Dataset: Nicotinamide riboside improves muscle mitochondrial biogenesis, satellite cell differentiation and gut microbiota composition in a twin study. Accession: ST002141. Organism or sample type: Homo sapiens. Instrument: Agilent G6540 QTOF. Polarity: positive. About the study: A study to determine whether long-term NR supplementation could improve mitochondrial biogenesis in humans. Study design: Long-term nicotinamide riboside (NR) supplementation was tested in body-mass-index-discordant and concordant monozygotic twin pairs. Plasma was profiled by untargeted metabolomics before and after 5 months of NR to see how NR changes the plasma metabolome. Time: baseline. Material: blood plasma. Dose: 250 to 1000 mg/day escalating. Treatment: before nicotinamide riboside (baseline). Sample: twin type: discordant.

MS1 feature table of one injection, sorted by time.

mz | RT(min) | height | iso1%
271.093 | 2.26 | 1.5e3 | -
181.134 | 2.26 | 7.0e2 | -
452.275 | 2.26 | 6.8e2 | -
159.066 | 2.26 | 5.3e2 | -
334.141 | 2.27 | 5.2e2 | -
90.091 | 2.27 | 5.1e2 | -
136.049 | 2.27 | 5.0e2 | -
144.102 | 2.27 | 4.2e2 | -
243.138 | 2.27 | 4.0e2 | -
312.161 | 2.28 | 6.1e2 | -
538.540 | 2.28 | 5.1e2 | -
454.378 | 2.28 | 4.8e2 | -
244.263 | 2.28 | 4.5e2 | -
542.429 | 2.28 | 4.1e2 | -
227.174 | 2.29 | 1.3e3 | -
299.140 | 2.29 | 7.4e2 | -
659.514 | 2.29 | 4.5e2 | -
372.350 | 2.29 | 4.3e2 | -
708.496 | 2.29 | 4.2e2 | -
111.091 | 2.29 | 4.2e2 | -
182.092 | 2.30 | 1.5e3 | -
296.150 | 2.30 | 8.6e2 | -
229.197 | 2.30 | 5.9e2 | -
440.311 | 2.30 | 4.4e2 | -
203.066 | 2.31 | 7.2e2 | -
250.182 | 2.31 | 5.0e2 | -
381.340 | 2.32 | 6.1e2 | -
289.289 | 2.32 | 5.8e2 | -
210.159 | 2.32 | 5.4e2 | -
127.085 | 2.32 | 5.1e2 | -
349.293 | 2.32 | 4.2e2 | -
408.331 | 2.33 | 4.8e2 | -
116.081 | 2.33 | 4.4e2 | -
153.103 | 2.33 | 4.3e2 | -
384.348 | 2.34 | 1.2e3 | -
302.197 | 2.34 | 7.4e2 | -
396.361 | 2.34 | 5.8e2 | -
319.284 | 2.34 | 5.7e2 | -
344.228 | 2.34 | 4.1e2 | -
79.989 | 2.35 | 5.3e2 | -
195.147 | 2.35 | 5.1e2 | -
114.091 | 2.35 | 4.9e2 | -
222.113 | 2.35 | 4.6e2 | -
498.398 | 2.35 | 3.9e2 | -
158.068 | 2.36 | 5.8e2 | -
372.275 | 2.36 | 5.0e2 | -
275.108 | 2.37 | 5.7e2 | -
325.200 | 2.37 | 4.6e2 | -
59.060 | 2.37 | 4.4e2 | -
429.340 | 2.37 | 4.3e2 | -
289.293 | 2.37 | 4.2e2 | -
253.129 | 2.38 | 9.3e2 | -
484.305 | 2.38 | 6.2e2 | -
174.126 | 2.38 | 5.6e2 | -
283.176 | 2.38 | 5.0e2 | -
115.087 | 2.38 | 4.8e2 | -
162.128 | 2.39 | 6.0e2 | -
251.181 | 2.39 | 5.4e2 | -
336.315 | 2.40 | 1.1e3 | -
282.278 | 2.40 | 9.1e2 | -
129.102 | 2.41 | 9.1e2 | -
119.089 | 2.41 | 6.5e2 | -
585.474 | 2.41 | 4.8e2 | -
665.462 | 2.43 | 4.0e2 | -
312.326 | 2.44 | 1.1e3 | -
199.127 | 2.44 | 7.7e2 | -
300.207 | 2.44 | 4.8e2 | -
203.065 | 2.45 | 9.6e2 | -
243.135 | 2.45 | 8.6e2 | -
391.342 | 2.45 | 6.9e2 | -
523.289 | 2.45 | 6.3e2 | -
256.175 | 2.45 | 5.6e2 | -
213.197 | 2.45 | 5.4e2 | -
145.075 | 2.45 | 4.4e2 | -
422.347 | 2.45 | 4.3e2 | -
132.102 | 2.46 | 1.9e3 | -
226.179 | 2.46 | 7.6e2 | -
311.314 | 2.47 | 1.1e3 | -
146.118 | 2.47 | 7.6e2 | -
382.375 | 2.47 | 6.1e2 | -
196.143 | 2.47 | 5.9e2 | -
381.340 | 2.47 | 5.8e2 | -
213.143 | 2.47 | 4.6e2 | -
223.217 | 2.47 | 4.6e2 | -
566.569 | 2.47 | 4.1e2 | -
601.472 | 2.48 | 5.5e2 | -
280.237 | 2.48 | 3.9e2 | -
109.076 | 2.49 | 7.7e2 | -
265.116 | 2.49 | 5.6e2 | -
182.985 | 2.49 | 4.2e2 | -
114.054 | 2.50 | 9.3e2 | -
234.222 | 2.50 | 6.8e2 | -
158.963 | 2.50 | 4.9e2 | -
214.182 | 2.50 | 4.5e2 | -
344.226 | 2.50 | 4.2e2 | -
488.298 | 2.51 | 1.1e3 | -
430.294 | 2.51 | 7.1e2 | -
158.117 | 2.51 | 6.2e2 | -
364.309 | 2.51 | 5.8e2 | -
195.147 | 2.51 | 5.2e2 | -
309.298 | 2.51 | 4.6e2 | -
145.098 | 2.51 | 3.9e2 | -
384.347 | 2.52 | 1.5e3 | -
227.172 | 2.52 | 8.2e2 | -
448.305 | 2.52 | 7.4e2 | 45
131.162 | 2.52 | 6.2e2 | -
382.382 | 2.52 | 5.5e2 | -
466.314 | 2.52 | 5.5e2 | -
628.498 | 2.53 | 7.2e2 | -
289.293 | 2.53 | 4.3e2 | -
600.468 | 2.54 | 1.1e3 | -
257.221 | 2.54 | 7.1e2 | -
171.149 | 2.54 | 5.7e2 | -
435.180 | 2.54 | 4.1e2 | -
585.480 | 2.54 | 4.1e2 | -
439.382 | 2.55 | 1.7e3 | -
206.190 | 2.55 | 5.0e2 | -
708.495 | 2.55 | 4.6e2 | -
153.138 | 2.55 | 4.3e2 | -
209.162 | 2.55 | 4.1e2 | -
212.143 | 2.56 | 1.1e3 | -
114.128 | 2.56 | 8.3e2 | -
322.284 | 2.56 | 8.2e2 | -
181.134 | 2.56 | 7.7e2 | -
279.171 | 2.56 | 7.6e2 | -
277.191 | 2.56 | 5.5e2 | -
229.199 | 2.56 | 5.4e2 | -
259.014 | 2.58 | 1.3e3 | -
266.222 | 2.58 | 7.5e2 | -
237.233 | 2.58 | 6.4e2 | -
243.290 | 2.58 | 5.5e2 | -
282.281 | 2.58 | 5.4e2 | -
156.111 | 2.58 | 5.3e2 | -
133.076 | 2.58 | 5.2e2 | -
528.412 | 2.58 | 4.4e2 | -
302.198 | 2.59 | 9.6e2 | -
382.379 | 2.59 | 8.5e2 | -
199.132 | 2.59 | 6.6e2 | -
334.138 | 2.59 | 4.9e2 | -
119.090 | 2.59 | 4.4e2 | -
346.134 | 2.59 | 4.4e2 | -
226.181 | 2.60 | 8.4e2 | -
386.124 | 2.60 | 8.4e2 | -
330.098 | 2.60 | 5.2e2 | -
352.326 | 2.60 | 4.3e2 | -
181.169 | 2.60 | 4.2e2 | -
408.177 | 2.60 | 4.1e2 | -
222.112 | 2.60 | 4.1e2 | -
190.050 | 2.61 | 2.2e3 | -
122.081 | 2.61 | 1.3e3 | -
378.324 | 2.61 | 6.9e2 | -
365.347 | 2.61 | 6.6e2 | -
111.092 | 2.61 | 6.0e2 | -
524.374 | 2.61 | 5.8e2 | -
80.947 | 2.61 | 5.1e2 | -
172.133 | 2.61 | 5.0e2 | -
198.159 | 2.61 | 4.2e2 | -
359.124 | 2.62 | 9.1e2 | -
155.117 | 2.62 | 6.7e2 | -
364.141 | 2.62 | 4.5e2 | -
170.127 | 2.62 | 4.5e2 | -
266.174 | 2.62 | 4.4e2 | -
136.053 | 2.62 | 3.9e2 | -
760.584 | 2.63 | 5.0e2 | -
454.372 | 2.63 | 4.3e2 | -
143.118 | 2.64 | 1.1e3 | -
347.316 | 2.64 | 6.5e2 | -
520.343 | 2.64 | 6.4e2 | 45
193.142 | 2.64 | 6.2e2 | -
440.382 | 2.64 | 5.3e2 | -
421.354 | 2.64 | 3.9e2 | -
309.301 | 2.65 | 4.8e2 | -
209.103 | 2.66 | 1.6e3 | 23
231.084 | 2.66 | 1.5e3 | -
202.145 | 2.66 | 6.8e2 | -
218.140 | 2.66 | 6.5e2 | -
242.222 | 2.66 | 5.2e2 | -
302.202 | 2.66 | 3.9e2 | -
428.383 | 2.67 | 6.9e2 | -
226.129 | 2.67 | 6.7e2 | -
585.473 | 2.67 | 5.1e2 | -
468.389 | 2.68 | 2.3e3 | -
520.337 | 2.68 | 5.4e2 | -
251.156 | 2.68 | 4.4e2 | -
299.139 | 2.69 | 9.2e2 | -
425.367 | 2.69 | 9.2e2 | -
128.081 | 2.69 | 5.9e2 | -
688.519 | 2.69 | 5.4e2 | -
276.196 | 2.70 | 1.3e3 | -
628.503 | 2.70 | 7.3e2 | -
195.185 | 2.70 | 5.8e2 | -
119.089 | 2.70 | 5.2e2 | -
675.680 | 2.70 | 4.0e2 | -
300.146 | 2.70 | 3.9e2 | -
538.541 | 2.71 | 4.5e2 | -
208.169 | 2.71 | 3.9e2 | -
213.195 | 2.72 | 5.4e2 | -
645.497 | 2.72 | 4.1e2 | -
615.486 | 2.73 | 7.6e2 | -
408.332 | 2.73 | 5.2e2 | -
422.345 | 2.73 | 4.1e2 | -
453.397 | 2.74 | 1.0e3 | -
136.050 | 2.74 | 6.6e2 | -
283.172 | 2.74 | 4.7e2 | -
398.372 | 2.74 | 4.4e2 | -
378.323 | 2.75 | 7.9e2 | -
358.093 | 2.76 | 8.0e2 | -
199.128 | 2.76 | 6.3e2 | -
156.114 | 2.77 | 6.7e2 | -
168.123 | 2.77 | 6.3e2 | -
274.016 | 2.78 | 8.5e2 | -
137.046 | 2.78 | 6.0e2 | -
628.498 | 2.78 | 5.8e2 | -
256.178 | 2.78 | 4.2e2 | -
234.222 | 2.79 | 7.6e2 | -
114.091 | 2.79 | 5.8e2 | -
364.195 | 2.79 | 5.4e2 | -
283.177 | 2.79 | 4.5e2 | -
313.328 | 2.79 | 4.3e2 | -
288.230 | 2.79 | 4.3e2 | -
454.369 | 2.79 | 4.1e2 | -
157.170 | 2.79 | 4.0e2 | -
318.193 | 2.80 | 1.1e3 | -
490.207 | 2.80 | 1.0e3 | -
171.149 | 2.80 | 4.8e2 | -
484.385 | 2.80 | 4.4e2 | -
150.127 | 2.80 | 4.1e2 | -
675.671 | 2.80 | 4.0e2 | -
227.177 | 2.81 | 8.9e2 | -
195.149 | 2.81 | 6.6e2 | -
164.128 | 2.81 | 6.3e2 | -
659.514 | 2.81 | 5.0e2 | -
222.112 | 2.81 | 4.3e2 | -
266.105 | 2.81 | 4.1e2 | -
628.535 | 2.82 | 1.6e3 | -
272.233 | 2.82 | 5.9e2 | -
344.227 | 2.82 | 4.2e2 | -
158.118 | 2.83 | 1.8e3 | -
114.054 | 2.83 | 8.5e2 | -
385.348 | 2.83 | 7.5e2 | -
141.102 | 2.83 | 5.7e2 | -
210.160 | 2.83 | 5.2e2 | -
909.545 | 2.84 | 1.5e3 | 67
378.327 | 2.84 | 6.4e2 | -
200.165 | 2.84 | 5.0e2 | -
887.564 | 2.84 | 4.8e2 | 68
263.110 | 2.84 | 4.4e2 | -
931.528 | 2.84 | 4.3e2 | 63
907.532 | 2.84 | 4.2e2 | -
629.547 | 2.84 | 4.0e2 | -
675.679 | 2.84 | 3.9e2 | -
513.418 | 2.85 | 8.1e2 | -
90.935 | 2.85 | 7.3e2 | -
364.141 | 2.85 | 5.0e2 | -
625.516 | 2.85 | 4.7e2 | 52
289.293 | 2.85 | 4.5e2 | -
160.110 | 2.85 | 4.1e2 | -
180.102 | 2.86 | 1.1e3 | -
336.319 | 2.86 | 1.0e3 | -
585.476 | 2.86 | 6.6e2 | -
144.102 | 2.86 | 5.5e2 | -
665.460 | 2.86 | 5.0e2 | -
251.184 | 2.86 | 5.0e2 | -
528.436 | 2.86 | 4.7e2 | -
372.273 | 2.86 | 4.6e2 | -
440.387 | 2.86 | 4.3e2 | -
333.301 | 2.87 | 8.6e2 | -
255.206 | 2.87 | 5.2e2 | -
538.539 | 2.87 | 4.4e2 | -
283.173 | 2.87 | 4.3e2 | -
176.143 | 2.87 | 3.9e2 | -
239.149 | 2.88 | 7.8e2 | -
675.676 | 2.88 | 5.1e2 | -
208.133 | 2.89 | 4.6e2 | -
76.075 | 2.90 | 6.7e2 | -
325.202 | 2.90 | 6.6e2 | -
316.321 | 2.90 | 5.9e2 | -
111.055 | 2.90 | 5.8e2 | -
702.535 | 2.90 | 5.6e2 | -
242.221 | 2.91 | 6.2e2 | -
623.502 | 2.91 | 4.5e2 | -
210.160 | 2.91 | 4.4e2 | -
158.067 | 2.92 | 8.1e2 | -
391.285 | 2.92 | 5.8e2 | -
166.087 | 2.92 | 5.7e2 | -
309.298 | 2.92 | 5.5e2 | -
483.408 | 2.94 | 1.6e3 | -
453.397 | 2.94 | 9.0e2 | -
214.180 | 2.94 | 5.4e2 | -
351.328 | 2.95 | 7.1e2 | -
158.964 | 2.95 | 6.5e2 | -
213.195 | 2.95 | 6.0e2 | -
195.185 | 2.95 | 5.5e2 | -
881.518 | 2.95 | 5.3e2 | 46
347.316 | 2.95 | 4.7e2 | -
178.158 | 2.95 | 4.3e2 | -
599.502 | 2.96 | 7.9e2 | -
628.500 | 2.96 | 7.1e2 | -
257.223 | 2.96 | 5.8e2 | -
173.128 | 2.96 | 4.2e2 | -
322.287 | 2.97 | 7.4e2 | -
365.344 | 2.97 | 6.0e2 | -
243.207 | 2.97 | 5.1e2 | -
174.124 | 2.97 | 4.4e2 | -
272.230 | 2.98 | 6.9e2 | -
193.143 | 2.98 | 5.8e2 | -
289.290 | 2.98 | 5.7e2 | -
522.354 | 2.98 | 4.3e2 | -
145.985 | 2.99 | 7.2e2 | -
80.948 | 2.99 | 4.6e2 | -
160.133 | 2.99 | 4.5e2 | -
227.174 | 3.00 | 1.1e3 | -
336.315 | 3.00 | 9.7e2 | -
282.280 | 3.00 | 7.4e2 | -
162.127 | 3.00 | 4.8e2 | -
206.190 | 3.00 | 4.4e2 | -
288.088 | 3.01 | 5.7e2 | -
265.115 | 3.01 | 5.1e2 | -
257.222 | 3.02 | 7.8e2 | -
136.051 | 3.02 | 5.3e2 | -
199.181 | 3.02 | 4.5e2 | -
119.089 | 3.03 | 7.7e2 | -
469.389 | 3.03 | 5.9e2 | -
350.290 | 3.03 | 4.0e2 | -
105.042 | 3.03 | 3.9e2 | -
243.288 | 3.04 | 1.0e3 | -
469.394 | 3.04 | 9.9e2 | -
708.499 | 3.04 | 5.9e2 | -
208.135 | 3.04 | 4.5e2 | -
197.128 | 3.05 | 1.0e3 | -
363.311 | 3.05 | 7.0e2 | -
139.050 | 3.05 | 6.6e2 | -
174.124 | 3.05 | 4.6e2 | -
127.085 | 3.05 | 4.0e2 | -
308.295 | 3.06 | 1.7e3 | -
187.057 | 3.06 | 6.8e2 | -
746.565 | 3.06 | 4.1e2 | -
150.112 | 3.07 | 1.1e3 | -
497.425 | 3.07 | 8.9e2 | -
229.197 | 3.07 | 7.0e2 | -
301.119 | 3.07 | 4.6e2 | -
234.096 | 3.07 | 4.4e2 | -
372.349 | 3.07 | 4.0e2 | -
336.313 | 3.08 | 1.3e3 | -
428.337 | 3.08 | 8.7e2 | -
242.222 | 3.08 | 6.1e2 | -
603.535 | 3.08 | 5.9e2 | 54
181.133 | 3.08 | 5.8e2 | -
710.207 | 3.08 | 4.0e2 | -
125.070 | 3.08 | 4.0e2 | -
131.163 | 3.08 | 3.9e2 | -
123.054 | 3.09 | 3.9e2 | -
498.401 | 3.10 | 4.1e2 | -
105.954 | 3.11 | 1.4e3 | -
333.299 | 3.11 | 7.6e2 | -
199.130 | 3.11 | 7.4e2 | -
157.133 | 3.11 | 7.3e2 | -
162.128 | 3.11 | 4.3e2 | -
250.178 | 3.11 | 4.2e2 | -
237.233 | 3.13 | 6.4e2 | -
86.908 | 3.14 | 2.0e3 | -
351.330 | 3.14 | 7.8e2 | -
266.223 | 3.14 | 7.7e2 | -
262.253 | 3.14 | 7.1e2 | -
378.325 | 3.14 | 6.7e2 | -
197.127 | 3.14 | 5.1e2 | -
300.205 | 3.14 | 4.8e2 | -
192.138 | 3.15 | 1.6e3 | -
239.150 | 3.15 | 7.8e2 | -
923.013 | 3.15 | 6.5e2 | -
289.294 | 3.15 | 5.6e2 | -
142.097 | 3.16 | 5.1e2 | -
615.484 | 3.16 | 4.9e2 | -
256.177 | 3.17 | 5.8e2 | -
272.234 | 3.17 | 4.3e2 | -
484.401 | 3.17 | 3.9e2 | -
311.316 | 3.18 | 1.0e3 | -
168.123 | 3.18 | 6.4e2 | -
208.135 | 3.18 | 4.7e2 | -
229.199 | 3.18 | 4.6e2 | -
364.309 | 3.18 | 4.5e2 | -
185.165 | 3.18 | 3.9e2 | -
207.131 | 3.19 | 8.3e2 | -
243.207 | 3.19 | 7.1e2 | -
243.135 | 3.19 | 7.0e2 | -
309.298 | 3.19 | 5.1e2 | -
372.275 | 3.19 | 4.3e2 | -
251.154 | 3.19 | 4.2e2 | -
226.160 | 3.20 | 1.4e3 | -
144.102 | 3.21 | 1.7e3 | -
425.367 | 3.21 | 8.7e2 | -
565.570 | 3.21 | 6.9e2 | -
644.497 | 3.21 | 5.5e2 | -
282.280 | 3.21 | 5.3e2 | -
129.102 | 3.22 | 7.7e2 | -
158.069 | 3.22 | 5.7e2 | -
206.190 | 3.22 | 4.2e2 | -
575.502 | 3.22 | 4.0e2 | -
395.356 | 3.23 | 1.3e3 | -
148.112 | 3.23 | 5.3e2 | -
